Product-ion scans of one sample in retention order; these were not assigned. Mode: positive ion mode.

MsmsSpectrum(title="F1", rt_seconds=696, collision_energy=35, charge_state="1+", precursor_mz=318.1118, m_z=[104.1074, 128.0558, 201.0070, 216.9872, 219.0175, 230.0334, 234.0284, 248.0437, 254.0332, 268.0486, 270.0646, 272.0438, 272.0799, 277.0858, 286.0591, 288.0748, 290.0904, 293.0800, 295.0959, 313.0397, 313.1065, 318.1121], intensity=[218, 38, 65, 26, 112, 136, 24, 462, 287, 85, 221, 178, 193, 27, 54, 133, 794, 28, 679, 46, 1000, 144])

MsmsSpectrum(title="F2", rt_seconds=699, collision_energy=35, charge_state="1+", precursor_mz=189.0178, m_z=[151.9959, 165.9753, 166.0020, 181.9968, 183.9863, 184.0124, 189.0179], intensity=[24, 61, 130, 54, 80, 1000, 76])

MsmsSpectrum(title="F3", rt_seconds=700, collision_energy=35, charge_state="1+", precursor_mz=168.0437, m_z=[60.0122, 78.0225, 84.0120, 101.0256, 102.0224, 104.0016, 118.0352, 119.0358, 120.0327, 121.9936, 122.0119, 122.0603, 125.0381, 140.0041, 140.0224, 143.0488, 145.0095, 145.0278, 151.1228, 163.0201, 163.0382, 168.0435], intensity=[27, 32, 89, 27, 843, 49, 25, 28, 694, 148, 343, 31, 96, 170, 157, 76, 451, 1000, 26, 480, 376, 125])

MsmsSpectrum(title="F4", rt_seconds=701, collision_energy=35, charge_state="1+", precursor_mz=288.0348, m_z=[194.9867, 212.9761, 212.9975, 223.9923, 235.9925, 242.0027, 247.0082, 260.0135, 264.9850, 265.0187, 283.0305, 288.0348], intensity=[29, 114, 23, 80, 21, 1000, 78, 70, 52, 811, 27, 115])

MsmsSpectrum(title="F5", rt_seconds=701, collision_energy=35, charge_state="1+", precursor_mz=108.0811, m_z=[56.9923, 86.0917, 108.0812], intensity=[14, 16, 1000])

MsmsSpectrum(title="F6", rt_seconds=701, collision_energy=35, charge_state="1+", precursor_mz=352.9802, m_z=[57.0766, 119.0442, 134.1684, 192.9895, 194.8735, 210.9997, 216.0052, 226.8527, 234.0158, 239.0215, 268.7275], intensity=[74, 81, 74, 1000, 96, 821, 659, 118, 581, 305, 88])

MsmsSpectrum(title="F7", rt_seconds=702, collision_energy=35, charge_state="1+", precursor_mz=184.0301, m_z=[60.9512, 86.0970, 101.9774, 110.0842, 118.0352, 119.0192, 119.9879, 136.0456, 136.9964, 137.9711, 137.9981, 143.0038, 143.0189, 155.0069, 156.0078, 160.0123, 161.0140, 161.0295, 161.0403, 178.0230, 179.0238, 184.0298], intensity=[43, 35, 32, 28, 21, 74, 468, 24, 80, 22, 1000, 103, 92, 103, 263, 26, 276, 137, 31, 24, 126, 39])

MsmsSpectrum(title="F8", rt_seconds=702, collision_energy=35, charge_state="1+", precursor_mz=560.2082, m_z=[151.0630, 152.0704, 164.0706, 165.0780, 166.0863, 180.1022, 184.0969, 186.0996, 210.0761, 214.8447, 214.8571, 221.0922, 230.1261, 333.1290, 415.1334, 448.1717, 460.1335, 480.1965, 492.1605, 524.1868, 542.1993, 560.2077], intensity=[96, 118, 500, 70, 515, 174, 79, 74, 319, 69, 372, 69, 87, 1000, 147, 104, 71, 72, 151, 211, 77, 616])

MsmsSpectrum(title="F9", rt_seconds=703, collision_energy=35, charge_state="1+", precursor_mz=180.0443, m_z=[116.9886, 134.9989, 153.0094, 158.0149, 176.0255], intensity=[90, 1000, 908, 347, 514])

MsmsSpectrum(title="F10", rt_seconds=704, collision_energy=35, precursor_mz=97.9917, m_z=[56.9656], intensity=[1000])

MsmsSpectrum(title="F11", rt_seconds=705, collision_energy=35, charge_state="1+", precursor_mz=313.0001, m_z=[91.0549, 131.0216, 134.9987, 149.0231, 153.0095, 158.0151, 176.0253, 181.0308, 196.9840, 199.0412, 211.8799, 214.9948, 250.7567, 286.9056, 289.9265, 307.9380], intensity=[737, 94, 607, 258, 424, 768, 1000, 422, 121, 364, 111, 101, 112, 149, 167, 299])

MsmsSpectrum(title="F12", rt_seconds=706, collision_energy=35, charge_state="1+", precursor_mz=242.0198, m_z=[57.0573, 67.9779, 123.0455, 151.9773, 177.9781, 192.9561, 194.9872, 195.9612, 195.9878, 210.9654, 211.0000, 212.0014, 212.9972, 213.9982, 218.0028, 218.9666, 219.0038, 226.8696, 236.0131, 236.9933, 237.0142, 242.0201], intensity=[33, 36, 30, 37, 46, 33, 179, 43, 1000, 52, 51, 48, 221, 880, 53, 208, 480, 34, 46, 40, 414, 96])

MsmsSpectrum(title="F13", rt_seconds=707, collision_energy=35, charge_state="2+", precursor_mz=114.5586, m_z=[55.0550, 58.0659, 59.0609, 66.2812, 69.0705, 70.0658, 72.0815, 75.1717, 75.1803, 75.2812, 79.0549, 86.0606, 96.0813, 98.0967, 123.6968, 132.6308, 132.9662, 150.9765, 161.9567, 168.9872, 215.9630, 224.5864], intensity=[121, 43, 48, 46, 100, 55, 1000, 52, 45, 45, 141, 56, 117, 106, 48, 44, 152, 350, 48, 92, 343, 49])

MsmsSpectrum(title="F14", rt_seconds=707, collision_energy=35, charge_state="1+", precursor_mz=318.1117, m_z=[128.0556, 201.0067, 219.0174, 230.0333, 248.0437, 254.0331, 268.0485, 270.0646, 272.0437, 272.0799, 277.0496, 286.0593, 288.0746, 290.0904, 293.0810, 295.0959, 313.1065, 318.1123], intensity=[25, 62, 99, 133, 448, 238, 105, 222, 141, 143, 20, 39, 158, 729, 34, 699, 1000, 213])

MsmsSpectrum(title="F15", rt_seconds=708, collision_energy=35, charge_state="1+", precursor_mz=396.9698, m_z=[54.9417, 69.0317, 77.0835, 139.0053, 183.9016, 192.9895, 209.0252, 211.0000, 216.0052, 234.0158, 239.0216, 295.2287, 312.8911, 326.8853, 329.9074, 370.8998], intensity=[198, 225, 219, 231, 243, 603, 217, 614, 1000, 485, 355, 218, 223, 391, 276, 220])

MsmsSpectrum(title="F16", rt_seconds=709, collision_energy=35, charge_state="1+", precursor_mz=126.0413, m_z=[67.0268, 68.9713, 85.0151, 96.8616, 100.0247, 101.0254, 102.0223, 103.0257, 108.0117, 119.0356, 120.0143, 120.0328, 121.0150, 121.0360], intensity=[74, 83, 90, 75, 97, 572, 989, 981, 1000, 448, 126, 669, 646, 603])

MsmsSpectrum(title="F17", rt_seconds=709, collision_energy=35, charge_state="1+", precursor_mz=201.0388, m_z=[97.9042, 134.9991, 136.9590, 136.9964, 153.0094, 154.9623, 154.9695, 155.0003, 155.0071, 155.0132, 158.0148, 160.0124, 172.9730, 172.9800, 172.9962, 176.0251, 177.9778, 178.0040, 178.0228, 195.9883, 196.0119, 201.0392], intensity=[86, 115, 286, 491, 149, 603, 669, 104, 596, 85, 91, 631, 933, 203, 107, 174, 559, 295, 1000, 929, 160, 235])

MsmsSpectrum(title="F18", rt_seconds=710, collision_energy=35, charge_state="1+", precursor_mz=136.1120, m_z=[121.0886, 136.1121], intensity=[18, 1000])

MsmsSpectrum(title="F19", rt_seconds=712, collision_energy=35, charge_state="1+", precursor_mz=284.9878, m_z=[53.0321, 92.9109, 113.9992, 121.0051, 150.9764, 160.8012, 161.0470, 169.8247, 173.9924, 197.0923, 217.1915, 221.0345, 226.1312, 241.0820, 270.1210], intensity=[106, 115, 121, 135, 147, 134, 123, 147, 193, 1000, 580, 138, 396, 741, 489])

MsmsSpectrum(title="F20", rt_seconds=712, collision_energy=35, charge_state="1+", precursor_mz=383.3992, m_z=[84.0077, 94.9555, 130.1628, 144.1220, 193.1332, 199.7745, 245.0506, 248.9455, 266.9576, 267.9588, 289.9732, 290.9241, 297.9751, 307.9380, 308.9354, 310.8409, 351.7814, 378.7366], intensity=[256, 241, 240, 244, 609, 219, 292, 505, 1000, 270, 327, 715, 314, 270, 621, 289, 246, 268])

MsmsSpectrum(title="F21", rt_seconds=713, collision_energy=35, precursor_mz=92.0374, m_z=[52.0190, 65.0266, 66.0221, 71.9224, 92.0373], intensity=[1000, 119, 106, 85, 174])

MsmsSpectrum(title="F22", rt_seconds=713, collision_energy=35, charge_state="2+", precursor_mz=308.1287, m_z=[75.2476, 192.9888, 196.9610, 210.9992, 214.9713, 216.8812, 246.1096, 262.0086, 262.0873, 263.0950, 269.1133, 276.1027, 276.6075, 285.0263, 285.1263, 286.0974, 300.6164, 301.1398, 303.0368, 308.1286, 321.0478, 333.1288], intensity=[19, 16, 15, 15, 133, 69, 17, 30, 63, 18, 27, 46, 19, 38, 16, 38, 26, 30, 25, 1000, 23, 32])

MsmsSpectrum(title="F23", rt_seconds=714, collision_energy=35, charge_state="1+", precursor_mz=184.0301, m_z=[60.9512, 101.9774, 117.0510, 118.0350, 119.9878, 135.0614, 136.0456, 136.9963, 137.9710, 137.9980, 143.0036, 155.0068, 156.0077, 160.0126, 161.0139, 161.0405, 178.0221, 179.0237, 179.0515, 184.0297], intensity=[57, 28, 41, 22, 449, 37, 28, 88, 24, 1000, 107, 133, 280, 21, 271, 48, 32, 164, 22, 31])

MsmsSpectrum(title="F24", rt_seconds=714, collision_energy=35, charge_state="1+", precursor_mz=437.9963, m_z=[51.9281, 86.0971, 94.1150, 107.8972, 110.9962, 122.0239, 178.0241, 218.0124, 251.9809, 271.2790, 274.9607], intensity=[172, 188, 211, 185, 162, 173, 186, 939, 431, 228, 1000])

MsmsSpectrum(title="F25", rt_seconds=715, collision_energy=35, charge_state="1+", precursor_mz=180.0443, m_z=[116.9886, 134.9989, 153.0095, 158.0149, 176.0255], intensity=[77, 1000, 996, 356, 509])

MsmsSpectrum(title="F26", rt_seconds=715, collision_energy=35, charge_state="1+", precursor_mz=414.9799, m_z=[119.0860, 119.8871, 135.1464, 144.8139, 183.2154, 250.9801, 251.9809, 254.9768, 273.1670, 274.9964, 275.1680, 391.2630], intensity=[776, 194, 204, 168, 187, 203, 1000, 311, 203, 427, 180, 202])

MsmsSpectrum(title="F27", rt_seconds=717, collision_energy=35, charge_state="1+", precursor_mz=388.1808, m_z=[90.0991, 214.9323, 268.9551, 300.0924], intensity=[87, 1000, 259, 90])

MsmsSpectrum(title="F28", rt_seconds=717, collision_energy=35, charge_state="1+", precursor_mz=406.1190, m_z=[57.0326, 127.8695, 155.0189, 161.0294, 171.8597, 173.0293, 185.0293, 197.0294, 221.0508, 224.7684, 245.0505, 257.0512, 263.0624, 288.7210, 305.0715, 354.9014, 383.1032], intensity=[59, 68, 80, 134, 67, 111, 80, 106, 97, 64, 1000, 197, 92, 66, 120, 83, 258])

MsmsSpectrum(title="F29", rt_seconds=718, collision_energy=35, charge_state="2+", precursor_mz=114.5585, m_z=[55.0550, 58.0660, 69.0706, 70.0659, 72.0815, 75.2567, 75.3252, 78.6118, 79.0549, 86.0808, 86.1288, 96.0813, 98.0968, 98.6644, 104.6286, 126.9491, 132.9660, 150.9765, 158.5786, 167.0201, 192.9811, 219.9593], intensity=[103, 75, 154, 102, 1000, 51, 55, 50, 148, 52, 49, 119, 106, 50, 47, 59, 253, 519, 60, 48, 48, 135])

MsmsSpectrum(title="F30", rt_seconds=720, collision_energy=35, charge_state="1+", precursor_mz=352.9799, m_z=[54.9275, 57.0213, 64.0244, 79.0781, 109.0385, 126.0658, 177.1792, 192.9891, 210.9998, 216.0056, 228.0334, 234.0155, 239.0213, 298.3012], intensity=[147, 133, 139, 127, 110, 117, 103, 1000, 883, 942, 120, 653, 437, 132])

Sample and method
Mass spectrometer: Q Exactive
Preparation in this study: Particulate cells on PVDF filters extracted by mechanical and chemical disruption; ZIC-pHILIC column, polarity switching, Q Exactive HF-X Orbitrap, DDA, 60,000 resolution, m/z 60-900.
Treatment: 13C7,15N-labelled homarine
Material: marine particulate matter on filter
Setting: Puget Sound seawater, 8 m depth, summer
Latitude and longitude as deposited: 48.15 N, 123.01 W
Method: HILIC positive mode DDA
Dose: 90 nM
Time: 96 hours
Data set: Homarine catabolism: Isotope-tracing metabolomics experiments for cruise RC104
